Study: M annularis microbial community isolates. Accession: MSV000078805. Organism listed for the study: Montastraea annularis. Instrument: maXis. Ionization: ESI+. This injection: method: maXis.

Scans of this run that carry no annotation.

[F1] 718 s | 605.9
strong (>30%): 130.0 202.8 205.0 226.0 227.0 285.0 299.1 335.0 355.1 362.9 369.8 379.3 401.9 419.2 430.9 437.3 469.9 472.9 519.3 600.4 603.4 603.9

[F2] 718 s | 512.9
strong (>30%): 104.8 171.0 176.0 226.9 242.9 243.9 244.0 262.9 309.1 344.8 362.9 377.0 379.9 382.8 406.8 415.8 447.9 450.8 510.3 510.8 511.3 513.0

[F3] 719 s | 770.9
strong (>30%): 227.0 430.9 498.9 634.9
medium (5-30%): 159.0 249.2 325.2 326.9 357.2 363.0 432.9 435.3 516.4 566.9 571.8 634.6 635.6 635.8 664.4 667.9 681.4 724.7

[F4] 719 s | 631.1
strong (>30%): 159.0 227.0 362.9 430.9 498.9 500.8 575.8 631.1 631.4
medium (5-30%): 317.2 488.9 493.1 505.3 516.8 544.8 566.9 576.3 596.4 599.4 628.4 629.3 629.5

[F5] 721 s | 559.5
strong (>30%): 167.4 184.9 226.9 227.0 241.9 262.9 308.9 330.9 330.9 376.9 444.9 466.9 517.4 559.5 559.9
medium (5-30%): 224.9 226.9 376.9 382.8 399.5 497.9 557.5

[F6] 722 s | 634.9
strong (>30%): 159.0 227.0 362.9 430.9 632.1
medium (5-30%): 226.8 228.0 240.9 284.9 294.9 322.9 364.9 379.0 395.9 409.8 437.9 466.9 498.8 537.8 598.4 631.4 632.4

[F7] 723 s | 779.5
strong (>30%): 101.1 255.2 256.9 323.2 352.9 362.9 363.9 368.8 398.9 554.8 574.0 575.0 617.8 665.7 707.7 716.8 724.7 730.3 777.6 779.2 779.5 779.6

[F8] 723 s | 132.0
strong (>30%): 124.9 130.2 132.0
medium (5-30%): 104.0 120.1 132.1

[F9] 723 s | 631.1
strong (>30%): 227.0 240.9 362.9 430.9 631.1
medium (5-30%): 159.0 182.0 221.7 294.9 357.1 407.9 433.8 498.9 499.9 561.8 563.4 598.4 598.9 629.4 631.2 631.4 631.5

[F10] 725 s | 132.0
strong (>30%): 101.5 104.0 122.0 130.2 132.1 132.2
medium (5-30%): 130.1

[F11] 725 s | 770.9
strong (>30%): 159.0 227.0 566.9
medium (5-30%): 130.0 195.1 280.9 337.2 342.9 362.9 430.9 498.9 499.9 519.5 554.2 614.7 634.9 635.9 651.8 679.5 719.5 733.5 769.1

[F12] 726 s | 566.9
strong (>30%): 159.0 227.0 294.9 362.9 430.9
medium (5-30%): 109.0 184.9 248.9 252.9 266.0 295.9 308.9 314.7 434.9 495.4 498.9 499.4 531.3 532.8 564.7 565.0 566.9

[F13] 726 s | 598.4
strong (>30%): 126.8 227.0 261.1 271.0 378.8 430.9 483.4 505.3 564.3 598.4
medium (5-30%): 159.0 207.0 243.9 329.3 330.9 387.5 465.2 529.8 552.9 596.4 598.3 598.6

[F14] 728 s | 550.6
strong (>30%): 548.8 550.6
medium (5-30%): 111.0 159.0 228.9 266.0 271.0 298.3 324.9 343.9 360.3 368.9 389.3 396.7 424.1 425.2 458.8 485.4 493.7 509.4 521.4 548.4

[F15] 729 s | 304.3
strong (>30%): 304.3
medium (5-30%): 110.1 126.9 133.8 151.3 159.0 160.4 199.7 212.2 246.8 267.4 267.6 268.0 275.3 288.2 290.3 300.9 302.1 304.1 304.6
weak (<5%): 304.4 304.6

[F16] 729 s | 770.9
strong (>30%): 227.0 229.0 488.8 498.9 554.4 566.9 594.8 704.4
medium (5-30%): 108.0 293.9 297.2 343.0 420.9 499.0 507.1 567.9 572.7 573.3 632.8 633.6 669.6 720.9

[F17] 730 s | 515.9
strong (>30%): 105.4 159.0 218.9 227.0 242.9 243.9 259.1 262.9 278.6 288.2 362.9 379.1 410.9 447.9 448.9 481.8 487.3 489.8 493.2 513.4 513.4 513.4

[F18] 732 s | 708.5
strong (>30%): 439.2 495.3 551.3 663.5 664.5 705.1 705.5 706.1 708.5
medium (5-30%): 135.0 243.9 266.0 296.9 401.9 418.1 492.8 525.8 607.5 670.2 673.6 705.5 706.5

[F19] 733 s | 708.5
strong (>30%): 495.3 551.3 705.1 708.5
medium (5-30%): 159.0 344.9 359.5 383.1 406.9 436.9 439.2 440.8 449.3 484.4 496.3 552.3 663.5 664.5 705.5 706.1 706.5 708.2

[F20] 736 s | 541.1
strong (>30%): 159.0 172.1 185.0 266.0 267.0 278.9 540.8 541.1 541.2 541.3 541.5
medium (5-30%): 227.0 269.0 312.8 335.0 368.9 396.4 429.1 472.9 507.1 538.3 541.4

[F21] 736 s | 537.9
strong (>30%): 130.0 134.0 198.0 227.0 255.8 266.0 269.0 276.7 310.8 333.9 334.1 404.1 420.9 426.7 448.8 465.8 469.9 481.3 503.1 520.1 521.1 534.8

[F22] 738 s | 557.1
strong (>30%): 213.9 227.0 244.9 266.0 268.0 289.1 308.9 345.2 350.9 367.3 444.9 466.9 467.9 512.9 522.8 536.5 553.4 554.4 554.9 555.4 557.1 557.4

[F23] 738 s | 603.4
strong (>30%): 216.0 447.9 522.9 560.8 601.5 603.4
medium (5-30%): 130.0 135.0 159.0 226.9 266.0 283.0 302.9 330.9 401.9 422.8 458.9 485.3 504.8 557.8 558.8 601.5

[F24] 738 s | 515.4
strong (>30%): 108.0 159.0 176.0 227.0 242.9 243.9 429.3 447.8 448.0 515.4
medium (5-30%): 176.0 246.0 255.0 271.0 292.1 315.1 379.9 447.9 451.8 453.8 454.4 513.4

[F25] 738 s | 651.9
strong (>30%): 135.0 146.0 159.0 160.0 227.0 243.9 306.9 314.9 329.2 330.2 330.9 352.9 362.9 363.9 377.0 379.9 397.6 444.9 495.5 576.3 620.9 649.4

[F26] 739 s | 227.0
strong (>30%): 116.0 159.0 227.1 227.2
medium (5-30%): 98.4 130.5 142.6 143.3 154.1 156.1 182.1 184.1 185.1 192.6 197.1 198.1 207.1 214.3 225.0 225.1 225.2 227.1

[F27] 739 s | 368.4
strong (>30%): 368.4
medium (5-30%): 183.2 229.6 244.9 261.3 263.0 301.2 301.9 302.7 303.1 366.1
weak (<5%): 232.7 294.1 311.5 331.2 346.0 366.8 368.0 368.2

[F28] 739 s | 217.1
strong (>30%): 217.1
medium (5-30%): 111.2 164.1 179.1 200.9 215.1 215.1
weak (<5%): 198.2 203.7 217.0 217.0

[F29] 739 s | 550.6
strong (>30%): 550.6
medium (5-30%): 129.1 159.0 211.0 213.9 226.9 249.5 265.5 287.1 298.3 306.0 310.9 351.2 362.9 381.2 381.3 385.2 408.0 421.6 542.6 548.3 548.8

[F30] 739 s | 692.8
strong (>30%): 213.1 216.9 226.9 241.9 266.0 311.3 324.9 362.9 369.9 383.4 389.8 414.0 422.9 423.8 447.9 470.0 490.8 586.8 606.9 616.0 689.5 692.5

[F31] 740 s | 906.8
strong (>30%): 108.0 227.0 375.2 388.8 492.3 605.8 640.9 661.7 702.8 716.8 724.9 728.6 730.8 741.9 770.9 775.8 786.7 791.0 815.9 825.2 835.8 906.6

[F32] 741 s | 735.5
strong (>30%): 123.9 130.0 159.0 226.9 243.1 378.9 388.9 430.9 431.9 505.3 530.1 544.3 545.8 603.0 607.8 673.3 673.7 683.7 706.5 733.5 733.8 735.5

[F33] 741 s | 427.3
strong (>30%): 159.0 227.0 427.3
medium (5-30%): 160.9 161.0 199.0 213.1 223.0 308.2 311.3 342.8 357.2 375.2 385.2 412.1 424.3 425.2 425.3 425.3 425.4 427.2 427.4

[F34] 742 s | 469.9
strong (>30%): 227.0 266.0 267.0 468.3
medium (5-30%): 159.0 172.1 198.0 216.9 259.1 266.3 331.1 333.9 336.9 340.0 382.9 387.2 403.0 405.0 423.9 426.8 467.3 468.1

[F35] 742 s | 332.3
strong (>30%): 117.1 240.3 332.3
medium (5-30%): 194.4 198.0 198.1 199.0 209.4 239.2 240.3 243.4 266.0 303.2 325.1 329.2 330.2 330.2 332.2 332.5
weak (<5%): 244.7

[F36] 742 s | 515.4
strong (>30%): 226.9 330.5 379.2 515.4 515.6
medium (5-30%): 108.0 117.1 134.0 240.9 277.2 309.0 310.0 311.1 336.8 362.9 362.9 381.2 447.9 453.3 489.8 513.3 513.4

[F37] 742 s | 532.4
strong (>30%): 159.0 193.9 226.7 227.0 242.9 243.9 262.9 280.9 295.0 295.0 368.1 377.9 422.8 465.8 491.2 529.4 532.4
medium (5-30%): 263.1 395.9 420.9 495.3 529.9

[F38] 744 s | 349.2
strong (>30%): 115.5 148.9 247.1 266.0 312.3 318.2 334.2 347.2 349.2 349.3
medium (5-30%): 203.0 226.9 250.2 282.3 284.2 284.7 346.3

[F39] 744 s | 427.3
strong (>30%): 227.0
medium (5-30%): 107.1 159.0 181.7 192.4 226.7 227.1 229.7 261.0 294.9 343.8 345.1 357.1 362.9 363.8 389.2 391.1 403.0 424.8 425.3 427.3 427.4

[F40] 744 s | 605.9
strong (>30%): 130.0 227.0 265.0 266.0 290.8 540.4 602.9 603.4
medium (5-30%): 96.8 121.0 182.6 197.0 232.9 294.9 318.0 344.8 362.9 364.9 452.3 541.7 576.4 605.5

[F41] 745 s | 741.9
strong (>30%): 159.0 171.1 194.3 201.0 227.0 263.1 266.0 271.0 302.9 364.2 403.8 430.9 469.9 470.0 485.3 607.9 634.9 654.4 657.3 662.4 694.8 738.3

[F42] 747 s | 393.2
strong (>30%): 116.1 123.1 149.0 160.0 218.9 226.9 240.9 277.1 289.1 292.2 329.2 337.2 376.2 391.3 393.2 393.3
medium (5-30%): 324.6 391.5

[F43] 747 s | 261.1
strong (>30%): 261.1
medium (5-30%): 100.3 152.2 159.1 170.7 189.3 199.8 218.1 233.1 234.1 245.1 246.1 248.1 258.2 259.1 259.1 259.2 261.2

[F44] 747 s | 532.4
strong (>30%): 97.7 159.0 161.0 192.1 227.0 266.0 269.8 272.0 294.9 304.2 328.2 334.8 343.8 356.5 438.9 465.2 471.8 473.3 526.5 529.4 530.4 530.4

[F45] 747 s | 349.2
strong (>30%): 165.1 172.1 202.6 206.1 227.0 266.0 278.9 281.0 307.3 336.2 346.4 347.2 347.2 349.2

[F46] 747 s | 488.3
strong (>30%): 130.0 142.8 159.0 182.1 191.4 197.0 218.9 221.3 227.0 240.9 266.0 281.9 284.0 331.0 352.9 362.9 376.9 398.9 422.9 444.9 486.1 488.3

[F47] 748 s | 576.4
strong (>30%): 216.9 232.9 240.9 267.0 308.9 330.9 371.2 374.2 420.8 441.9 444.3 444.9 530.8 534.8 540.4 541.9 565.9 572.8 573.5 574.4 574.4 576.4

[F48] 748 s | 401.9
strong (>30%): 102.1 130.0 159.0 198.0 266.0 283.3 402.3
medium (5-30%): 199.0 208.9 269.9 269.9 289.2 305.2 313.0 333.1 357.2 399.2 399.2 399.3 400.2 400.3 402.3

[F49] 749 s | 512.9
strong (>30%): 227.0 510.3
medium (5-30%): 109.1 159.0 218.9 242.9 242.9 249.1 305.0 305.2 342.8 355.5 362.9 383.8 397.1 398.9 413.3 453.8 478.8 482.3 510.8 511.3

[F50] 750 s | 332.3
strong (>30%): 332.3
medium (5-30%): 110.4 130.0 165.6 173.3 198.0 201.1 204.2 216.1 240.3 266.0 267.0 330.2 330.3 332.1 332.2
